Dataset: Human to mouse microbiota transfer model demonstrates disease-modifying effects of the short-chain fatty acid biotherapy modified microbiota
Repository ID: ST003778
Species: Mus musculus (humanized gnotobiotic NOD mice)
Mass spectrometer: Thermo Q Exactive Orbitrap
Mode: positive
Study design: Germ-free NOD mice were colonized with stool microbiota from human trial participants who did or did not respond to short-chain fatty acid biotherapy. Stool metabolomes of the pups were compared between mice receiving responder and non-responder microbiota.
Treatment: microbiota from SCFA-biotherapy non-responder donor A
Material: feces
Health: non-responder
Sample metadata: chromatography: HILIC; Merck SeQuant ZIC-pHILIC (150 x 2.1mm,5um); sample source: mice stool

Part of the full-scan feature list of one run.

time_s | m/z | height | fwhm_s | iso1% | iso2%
952 | 144.102 | 1.7e6 | 28 | - | -
952 | 247.144 | 1.6e6 | 55 | - | -
952 | 360.167 | 1.5e6 | 18 | - | -
952 | 458.226 | 9.8e5 | 12 | - | -
953 | 113.071 | 4.2e6 | 15 | 10 | -
953 | 317.146 | 3.4e6 | 16 | - | -
953 | 434.215 | 2.1e6 | 20 | - | -
953 | 233.125 | 2.0e6 | 14 | - | -
953 | 133.097 | 1.2e6 | 13 | - | -
953 | 272.172 | 1.1e6 | 25 | - | -
953 | 114.055 | 1.0e6 | 16 | - | -
954 | 367.114 | 1.7e6 | 16 | - | -
954 | 444.221 | 1.5e6 | 16 | - | -
954 | 296.161 | 1.4e6 | 15 | - | -
955 | 354.166 | 2.2e6 | 13 | - | -
955 | 132.066 | 1.5e6 | 31 | - | -
955 | 339.155 | 1.4e6 | 16 | - | -
955 | 334.162 | 1.3e6 | 30 | - | -
955 | 225.124 | 1.0e6 | 16 | - | -
956 | 127.069 | 2.7e6 | 15 | - | -
956 | 491.248 | 1.6e6 | 134 | 30 | -
956 | 330.119 | 1.5e6 | 10 | - | -
956 | 209.140 | 1.3e6 | 15 | - | -
956 | 452.176 | 1.1e6 | 11 | - | -
957 | 370.173 | 4.3e6 | 17 | - | -
957 | 264.171 | 1.3e6 | 38 | - | -
957 | 364.189 | 1.1e6 | 6 | - | -
957 | 325.114 | 1.0e6 | 28 | - | -
958 | 368.182 | 1.1e6 | 23 | - | -
959 | 110.057 | 1.1e6 | 12 | - | -
959 | 331.163 | 9.7e5 | 15 | - | -
960 | 275.173 | 2.0e6 | 14 | - | -
960 | 486.183 | 1.3e6 | 29 | - | -
960 | 221.077 | 3.6e6 | 21 | - | -
960 | 341.122 | 2.8e6 | 16 | - | -
960 | 118.061 | 2.6e6 | 16 | - | -
960 | 200.601 | 1.5e6 | 14 | - | -
960 | 366.130 | 1.2e6 | 16 | - | -
961 | 390.200 | 1.2e6 | 26 | - | -
963 | 260.136 | 2.0e6 | 15 | - | -
963 | 209.607 | 1.8e6 | 15 | - | -
963 | 418.205 | 1.6e6 | 17 | - | -
963 | 289.095 | 1.2e6 | 58 | - | -
963 | 325.176 | 1.0e6 | 12 | - | -
964 | 319.162 | 3.3e6 | 17 | - | -
964 | 351.176 | 2.4e6 | 60 | - | -
964 | 266.187 | 2.0e6 | 26 | - | -
964 | 357.166 | 1.0e6 | 17 | - | -
965 | 472.208 | 2.3e6 | 31 | - | -
965 | 310.177 | 1.4e6 | 16 | 27 | -
965 | 291.168 | 1.1e6 | 14 | - | -
965 | 285.145 | 9.8e5 | 13 | - | -
966 | 257.150 | 3.8e6 | 21 | - | -
966 | 233.150 | 3.3e6 | 14 | - | -
966 | 271.129 | 2.1e6 | 16 | - | -
967 | 94.930 | 2.9e6 | 13 | - | -
967 | 286.176 | 2.2e6 | 15 | 23 | -
967 | 417.186 | 2.1e6 | 20 | - | -
967 | 247.160 | 1.6e6 | 20 | - | -
967 | 375.224 | 9.8e5 | 13 | - | -
967 | 373.160 | 9.7e5 | 16 | - | -
968 | 248.088 | 2.1e6 | 17 | 16 | -
968 | 291.154 | 1.9e6 | 18 | - | -
968 | 256.106 | 9.8e5 | 18 | - | -
968 | 411.189 | 9.6e5 | 24 | - | -
968 | 515.273 | 9.5e5 | 32 | - | -
968 | 100.076 | 9.4e5 | 21 | - | -
969 | 428.248 | 1.6e6 | 19 | - | -
970 | 295.105 | 1.2e6 | 18 | - | -
970 | 335.158 | 9.8e5 | 17 | - | -
971 | 314.184 | 1.6e6 | 13 | - | -
971 | 261.145 | 1.4e6 | 12 | - | -
971 | 387.199 | 1.1e6 | 20 | - | -
972 | 361.159 | 3.6e6 | 20 | - | -
972 | 391.184 | 9.9e5 | 21 | - | -
972 | 116.071 | 3.8e6 | 16 | 7 | -
973 | 94.930 | 3.9e6 | 6 | - | -
974 | 338.184 | 1.5e6 | 15 | - | -
974 | 407.229 | 1.4e6 | 18 | 25 | -
974 | 305.190 | 1.0e6 | 16 | - | -
976 | 428.177 | 9.8e5 | 21 | - | -
977 | 289.164 | 2.2e6 | 14 | - | -
978 | 197.098 | 2.5e6 | 18 | - | -
979 | 261.157 | 2.0e6 | 13 | - | -
979 | 309.130 | 1.4e6 | 21 | - | -
981 | 246.128 | 3.1e6 | 99 | - | -
981 | 271.141 | 2.1e6 | 18 | 32 | -
981 | 232.166 | 1.4e6 | 17 | - | -
981 | 296.134 | 1.1e6 | 40 | - | -
982 | 192.139 | 1.3e6 | 70 | - | -
982 | 456.214 | 1.1e6 | 30 | - | -
983 | 326.050 | 4.5e6 | 105 | - | -
983 | 285.157 | 1.1e6 | 14 | - | -
983 | 264.072 | 1.1e6 | 15 | - | -
983 | 290.146 | 9.6e5 | 16 | - | -
984 | 234.145 | 1.6e6 | 13 | - | -
984 | 267.135 | 1.5e6 | 15 | - | -
985 | 262.152 | 2.8e6 | 16 | - | -
985 | 327.107 | 1.7e6 | 12 | - | -
985 | 152.056 | 1.3e6 | 12 | - | -
986 | 289.150 | 4.8e6 | 16 | - | -
986 | 304.162 | 2.7e6 | 14 | 19 | -
986 | 261.049 | 1.2e6 | 18 | - | -
986 | 278.088 | 1.1e6 | 24 | - | -
987 | 300.096 | 2.8e6 | 15 | 16 | -
987 | 317.146 | 2.7e6 | 17 | 16 | -
987 | 511.293 | 1.2e6 | 61 | - | -
988 | 274.128 | 1.7e6 | 14 | 30 | -
989 | 327.155 | 1.0e6 | 31 | - | -
991 | 377.154 | 1.7e6 | 15 | 20 | -
991 | 360.167 | 1.4e6 | 29 | - | -
992 | 329.098 | 2.3e6 | 14 | - | -
993 | 263.161 | 3.7e6 | 18 | 13 | -
993 | 531.268 | 3.3e6 | 28 | 33 | -
993 | 404.215 | 2.1e6 | 30 | - | -
993 | 717.468 | 1.4e6 | 73 | - | -
993 | 296.197 | 1.4e6 | 30 | - | -
993 | 359.238 | 9.9e5 | 46 | - | -
994 | 321.179 | 1.5e6 | 23 | - | -
994 | 194.878 | 1.1e6 | 43 | - | -
994 | 185.056 | 1.1e6 | 17 | - | -
994 | 258.145 | 9.6e5 | 15 | - | -
995 | 335.101 | 2.6e6 | 14 | 14 | -
995 | 148.097 | 2.5e6 | 46 | - | -
995 | 302.155 | 1.2e6 | 58 | - | -
995 | 297.180 | 9.6e5 | 13 | - | -
996 | 276.155 | 3.8e6 | 15 | - | -
996 | 204.135 | 2.0e6 | 18 | - | -
996 | 253.119 | 1.4e6 | 14 | - | -
997 | 491.300 | 2.1e6 | 76 | - | -
997 | 246.109 | 1.5e6 | 17 | - | -
1000 | 393.214 | 1.7e6 | 17 | 21 | -
1000 | 372.114 | 1.0e6 | 29 | - | -
1001 | 230.612 | 1.1e6 | 14 | - | -
1001 | 413.229 | 1.1e6 | 18 | - | -
1003 | 96.928 | 1.4e6 | 49 | - | -
1003 | 260.125 | 9.8e5 | 30 | - | -
1004 | 407.229 | 1.4e6 | 18 | 23 | -
1005 | 178.874 | 2.9e6 | 40 | - | -
1006 | 350.146 | 2.4e6 | 43 | - | -
1006 | 308.171 | 2.2e6 | 26 | - | -
1007 | 202.132 | 3.9e6 | 16 | 27 | -
1009 | 257.090 | 2.9e6 | 13 | - | -
1009 | 403.256 | 9.8e5 | 15 | 32 | -
1011 | 160.134 | 1.2e6 | 21 | - | -
1011 | 252.049 | 9.5e5 | 85 | - | -
1012 | 543.133 | 4.6e6 | 37 | 23 | 13
1013 | 132.102 | 2.7e6 | 27 | - | -
1014 | 285.096 | 1.5e6 | 13 | - | -
1014 | 347.229 | 1.4e6 | 16 | - | -
1014 | 372.192 | 1.2e6 | 17 | - | -
1015 | 272.659 | 2.1e6 | 39 | - | -
1016 | 523.207 | 1.7e6 | 37 | - | -
1017 | 546.204 | 1.2e6 | 32 | - | -
1018 | 309.087 | 1.4e6 | 16 | - | -
1019 | 308.128 | 2.1e6 | 13 | - | -
1019 | 563.229 | 1.3e6 | 30 | - | -
1019 | 346.084 | 1.2e6 | 15 | 27 | -
1019 | 364.101 | 1.1e6 | 51 | - | -
1020 | 584.160 | 4.9e6 | 25 | 22 | -
1020 | 362.170 | 1.2e6 | 27 | - | -
1020 | 273.158 | 1.1e6 | 25 | - | -
1020 | 216.171 | 1.0e6 | 21 | - | -
1021 | 420.197 | 1.3e6 | 16 | - | -
1021 | 146.166 | 1.2e6 | 107 | - | -
1021 | 449.240 | 9.6e5 | 27 | - | -
1022 | 287.101 | 1.7e6 | 15 | - | -
1022 | 345.164 | 1.5e6 | 16 | - | -
1022 | 218.125 | 1.4e6 | 14 | - | -
1022 | 426.199 | 9.9e5 | 16 | - | -
1023 | 321.166 | 3.8e6 | 16 | - | -
1023 | 227.114 | 1.9e6 | 18 | - | -
1024 | 654.246 | 1.4e6 | 59 | - | -
1024 | 354.141 | 1.2e6 | 23 | - | -
1024 | 233.150 | 1.1e6 | 14 | - | -
1024 | 302.172 | 1.1e6 | 19 | - | -
1025 | 395.074 | 4.2e6 | 16 | - | -
1025 | 379.100 | 2.3e6 | 15 | - | -
1025 | 399.226 | 2.0e6 | 16 | - | -
1025 | 319.231 | 1.1e6 | 8 | - | -
1026 | 341.144 | 4.8e6 | 17 | - | -
1026 | 705.185 | 2.1e6 | 39 | - | -
1026 | 816.299 | 2.0e6 | 27 | - | -
1026 | 279.156 | 1.9e6 | 24 | - | -
1026 | 327.148 | 1.8e6 | 18 | - | -
1026 | 371.182 | 1.4e6 | 16 | - | -
1026 | 369.178 | 1.3e6 | 25 | - | -
1027 | 637.316 | 1.7e6 | 10 | 29 | -
1029 | 544.311 | 1.4e6 | 38 | - | -
1029 | 319.131 | 1.3e6 | 13 | - | -
1029 | 347.167 | 1.1e6 | 16 | - | -
1029 | 363.152 | 1.1e6 | 17 | - | -
1029 | 452.225 | 4.5e6 | 19 | - | -
1029 | 293.171 | 2.9e6 | 16 | 18 | -
1029 | 349.136 | 2.5e6 | 16 | - | -
1030 | 421.194 | 1.2e6 | 19 | - | -
1031 | 485.820 | 1.4e6 | 34 | - | -
1032 | 391.183 | 3.1e6 | 16 | 27 | -
1032 | 255.171 | 2.9e6 | 72 | - | -
1033 | 94.930 | 2.7e6 | 12 | - | -
1034 | 337.173 | 2.3e6 | 40 | - | -
1034 | 324.215 | 1.0e6 | 16 | - | -
1034 | 334.129 | 1.0e6 | 35 | - | -
1036 | 867.238 | 1.1e6 | 29 | - | -
1036 | 302.135 | 1.1e6 | 15 | - | -
1037 | 222.109 | 4.7e6 | 15 | 7 | -
1039 | 344.156 | 2.4e6 | 17 | - | -
1039 | 387.162 | 1.7e6 | 23 | 21 | -
1039 | 352.115 | 1.2e6 | 14 | - | -
1040 | 160.076 | 1.0e6 | 77 | - | -
1040 | 846.309 | 4.3e6 | 28 | 34 | 11
1041 | 453.207 | 2.2e6 | 38 | - | -
1041 | 326.144 | 1.3e6 | 23 | - | -
1041 | 425.214 | 1.2e6 | 17 | - | -
1042 | 277.151 | 4.5e6 | 15 | - | -
1043 | 365.168 | 2.0e6 | 24 | - | -
1043 | 978.352 | 1.7e6 | 31 | - | -
1043 | 198.113 | 9.6e5 | 58 | - | -
1044 | 162.076 | 2.1e6 | 90 | - | -
1045 | 463.204 | 2.7e6 | 31 | 25 | -
1046 | 1140.406 | 1.1e6 | 28 | 43 | -
1047 | 422.170 | 2.3e6 | 27 | - | -
1047 | 178.108 | 1.3e6 | 36 | - | -
1047 | 386.191 | 1.1e6 | 16 | - | -
1048 | 357.166 | 3.6e6 | 23 | - | -
1048 | 347.122 | 2.3e6 | 23 | 17 | -
1049 | 160.097 | 2.3e6 | 43 | - | -
1049 | 400.208 | 1.7e6 | 17 | 26 | -
1049 | 327.155 | 1.4e6 | 46 | - | -
1050 | 346.177 | 2.0e6 | 29 | - | -
1051 | 1008.363 | 2.6e6 | 28 | - | -
1051 | 383.124 | 2.5e6 | 17 | - | -
1052 | 299.172 | 2.2e6 | 26 | - | -
1053 | 277.176 | 1.5e6 | 55 | - | -
1053 | 330.094 | 9.5e5 | 18 | - | -
1054 | 200.056 | 1.2e6 | 25 | - | -
1056 | 1170.418 | 1.1e6 | 26 | 53 | 27
1057 | 267.171 | 1.8e6 | 45 | - | -
1058 | 660.246 | 2.5e6 | 26 | 54 | -
1058 | 1009.366 | 1.1e6 | 27 | - | -
1059 | 390.201 | 1.2e6 | 34 | - | -
1060 | 291.155 | 3.6e6 | 37 | 16 | -
1060 | 224.113 | 2.5e6 | 59 | - | -
1061 | 243.075 | 1.9e6 | 13 | - | -
1061 | 227.101 | 1.1e6 | 14 | - | -
1061 | 438.209 | 9.9e5 | 17 | - | -
1061 | 267.157 | 9.5e5 | 24 | - | -
1065 | 553.225 | 1.3e6 | 18 | 33 | -
1066 | 822.299 | 1.8e6 | 26 | 63 | -
1066 | 335.159 | 1.7e6 | 42 | 21 | -
1066 | 741.272 | 2.1e6 | 29 | 75 | -
1067 | 675.251 | 2.4e6 | 23 | 55 | -
1070 | 391.183 | 3.1e6 | 21 | - | -
1072 | 148.121 | 1.3e6 | 7 | - | -
1072 | 307.162 | 1.3e6 | 14 | - | -
1072 | 379.183 | 1.3e6 | 21 | - | -
1072 | 228.614 | 1.2e6 | 16 | - | -
1073 | 456.221 | 3.8e6 | 20 | 24 | 7
1073 | 295.202 | 2.4e6 | 28 | - | -
1073 | 756.277 | 2.1e6 | 24 | 69 | -
1073 | 359.218 | 1.2e6 | 49 | - | -
1074 | 148.111 | 1.3e6 | 7 | - | -
1076 | 381.108 | 1.2e6 | 17 | - | -
1077 | 148.114 | 3.0e6 | 26 | - | -
1077 | 148.157 | 2.1e6 | 8 | - | -
1077 | 837.304 | 1.7e6 | 19 | 69 | -
1080 | 200.129 | 1.2e6 | 40 | - | -
1080 | 249.145 | 1.1e6 | 14 | - | -
1081 | 148.154 | 3.8e6 | 20 | - | -
1081 | 237.160 | 1.5e6 | 35 | - | -
1081 | 290.146 | 1.5e6 | 12 | - | -
1081 | 302.135 | 1.4e6 | 15 | - | -
1081 | 351.176 | 3.9e6 | 22 | 16 | -
1081 | 190.108 | 1.7e6 | 55 | - | -
1081 | 903.325 | 1.1e6 | 25 | - | -
1081 | 325.178 | 1.0e6 | 50 | - | -
1081 | 918.331 | 9.5e5 | 18 | 62 | -
1082 | 148.124 | 3.4e6 | 15 | - | -
1082 | 147.113 | 1.2e6 | 26 | - | -
1083 | 348.192 | 2.3e6 | 26 | - | -
1084 | 97.991 | 3.1e6 | 62 | - | -
1084 | 188.176 | 2.5e6 | 345 | - | -
1084 | 149.131 | 2.1e6 | 22 | - | -
1084 | 381.187 | 1.2e6 | 13 | - | -
1084 | 475.326 | 1.1e6 | 43 | - | -
1085 | 116.082 | 4.1e6 | 49 | - | -
1085 | 294.182 | 3.3e6 | 27 | - | -
1085 | 342.140 | 1.1e6 | 81 | - | -
1086 | 254.150 | 2.8e6 | 21 | - | -
1086 | 295.150 | 1.7e6 | 31 | - | -
1086 | 324.679 | 1.5e6 | 38 | - | -
1086 | 191.103 | 1.4e6 | 15 | - | -
1087 | 148.179 | 1.0e6 | 18 | - | -
1089 | 150.138 | 1.9e6 | 21 | - | -
1090 | 343.187 | 1.4e6 | 34 | - | -
1090 | 349.175 | 1.1e6 | 56 | - | -
1091 | 220.155 | 4.0e6 | 31 | 12 | -
1091 | 148.144 | 3.0e6 | 23 | - | -
1091 | 263.161 | 2.2e6 | 25 | - | -
1091 | 148.117 | 1.9e6 | 11 | - | -
1092 | 276.196 | 1.8e6 | 121 | - | -
1092 | 234.113 | 1.4e6 | 27 | - | -
1095 | 383.123 | 1.6e6 | 16 | - | -
1095 | 310.075 | 1.4e6 | 59 | - | -
1095 | 104.071 | 1.1e6 | 225 | - | -
1096 | 323.197 | 1.9e6 | 25 | - | -
1096 | 323.160 | 1.6e6 | 39 | - | -
1098 | 425.214 | 1.2e6 | 19 | - | -
1100 | 290.172 | 2.8e6 | 33 | - | -
1102 | 248.187 | 1.3e6 | 26 | - | -
1102 | 152.107 | 1.2e6 | 34 | - | -
1111 | 334.177 | 1.5e6 | 32 | - | -
1112 | 97.991 | 2.6e6 | 6 | - | -
1112 | 306.134 | 1.3e6 | 52 | - | -
1113 | 245.156 | 2.7e6 | 17 | 28 | -
1116 | 395.202 | 9.8e5 | 17 | - | -
1117 | 247.166 | 4.4e6 | 22 | 14 | -
1117 | 330.182 | 2.7e6 | 34 | 23 | -
1117 | 238.155 | 2.0e6 | 68 | - | -
1117 | 311.160 | 1.6e6 | 24 | - | -
1117 | 393.202 | 1.1e6 | 39 | - | -
1118 | 144.982 | 1.2e6 | 134 | - | -
1121 | 369.130 | 2.0e6 | 27 | - | -
1121 | 251.176 | 9.9e5 | 60 | - | -
1123 | 199.120 | 1.3e6 | 21 | - | -
1124 | 211.145 | 1.3e6 | 87 | 16 | -
1125 | 159.150 | 3.0e6 | 34 | - | -
1125 | 376.216 | 1.5e6 | 51 | - | -
1126 | 106.086 | 1.9e6 | 33 | - | -
1131 | 356.227 | 1.6e6 | 30 | - | -
1132 | 279.171 | 1.7e6 | 22 | - | -
1133 | 133.097 | 4.7e6 | 35 | - | -
1133 | 266.187 | 3.3e6 | 46 | - | -
1133 | 116.071 | 2.3e6 | 39 | - | -
1134 | 143.118 | 1.6e6 | 29 | - | -
1134 | 306.155 | 1.0e6 | 83 | - | -
1135 | 126.092 | 1.0e6 | 28 | - | -
1136 | 293.171 | 2.1e6 | 41 | - | -
1136 | 309.145 | 1.7e6 | 39 | 34 | -
1138 | 241.155 | 4.3e6 | 38 | - | -
1138 | 191.155 | 9.9e5 | 72 | - | -
1142 | 281.186 | 3.2e6 | 30 | 17 | -
1143 | 193.134 | 1.8e6 | 44 | - | -
1146 | 311.197 | 1.6e6 | 58 | - | -
1146 | 137.108 | 1.5e6 | 37 | - | -
1150 | 243.134 | 1.1e6 | 40 | - | -
1151 | 231.182 | 1.2e6 | 25 | - | -
1152 | 97.991 | 2.8e6 | 38 | - | -
1153 | 183.113 | 4.0e6 | 36 | - | -
1153 | 206.152 | 3.4e6 | 26 | - | -
1154 | 345.202 | 1.7e6 | 30 | - | -
1154 | 383.124 | 1.1e6 | 17 | - | -
1157 | 296.135 | 1.2e6 | 63 | - | -
1159 | 388.208 | 1.7e6 | 31 | - | -
1160 | 270.182 | 1.1e6 | 30 | - | -
1161 | 346.177 | 5.0e6 | 34 | - | -
1163 | 157.134 | 1.1e6 | 33 | - | -
1163 | 347.180 | 1.1e6 | 35 | - | -
1165 | 234.134 | 1.2e6 | 50 | - | -
1166 | 296.197 | 1.1e6 | 44 | - | -
1170 | 234.078 | 3.4e6 | 188 | - | -
1170 | 161.129 | 2.2e6 | 34 | 10 | -
1170 | 167.118 | 2.0e6 | 40 | - | -
1171 | 250.165 | 1.4e6 | 32 | - | -
1171 | 339.155 | 1.3e6 | 45 | - | -
1171 | 354.155 | 1.2e6 | 43 | - | -
1171 | 387.249 | 1.0e6 | 181 | - | -
1175 | 398.204 | 2.9e6 | 57 | - | -
1175 | 359.197 | 1.2e6 | 33 | - | -
1181 | 409.197 | 3.0e6 | 38 | 30 | -
1181 | 345.182 | 1.7e6 | 28 | - | -
1181 | 332.198 | 1.0e6 | 49 | - | -
1182 | 265.155 | 1.2e6 | 46 | - | -
1184 | 316.175 | 3.3e6 | 33 | - | -
1185 | 374.237 | 1.3e6 | 83 | - | -
1185 | 273.157 | 1.3e6 | 17 | - | -
1185 | 196.117 | 1.2e6 | 29 | - | -
1186 | 128.107 | 4.8e6 | 27 | 9 | -
1186 | 338.208 | 1.0e6 | 64 | - | -
1187 | 234.110 | 2.2e6 | 23 | 15 | -
1188 | 213.135 | 1.5e6 | 21 | - | -
1189 | 309.182 | 1.3e6 | 40 | - | -
1189 | 157.597 | 9.7e5 | 21 | - | -
1191 | 280.140 | 1.3e6 | 42 | - | -
1192 | 97.991 | 3.5e6 | 43 | - | -
1194 | 288.171 | 1.3e6 | 32 | - | -
1195 | 341.263 | 4.2e6 | 194 | - | -
1195 | 428.215 | 1.6e6 | 26 | - | -
1196 | 260.197 | 2.2e6 | 17 | 14 | -
1196 | 271.166 | 1.8e6 | 70 | - | -
1196 | 136.097 | 1.8e6 | 33 | - | -
1196 | 377.197 | 1.3e6 | 24 | - | -
1196 | 302.187 | 1.1e6 | 31 | - | -
1199 | 145.120 | 2.7e6 | 19 | - | -
1199 | 260.149 | 2.6e6 | 46 | 18 | -
1199 | 308.197 | 1.1e6 | 41 | - | -
1200 | 148.097 | 2.0e6 | 107 | - | -
1200 | 341.764 | 9.7e5 | 83 | - | -
1201 | 97.991 | 3.4e6 | 9 | - | -
1201 | 228.170 | 1.2e6 | 23 | - | -
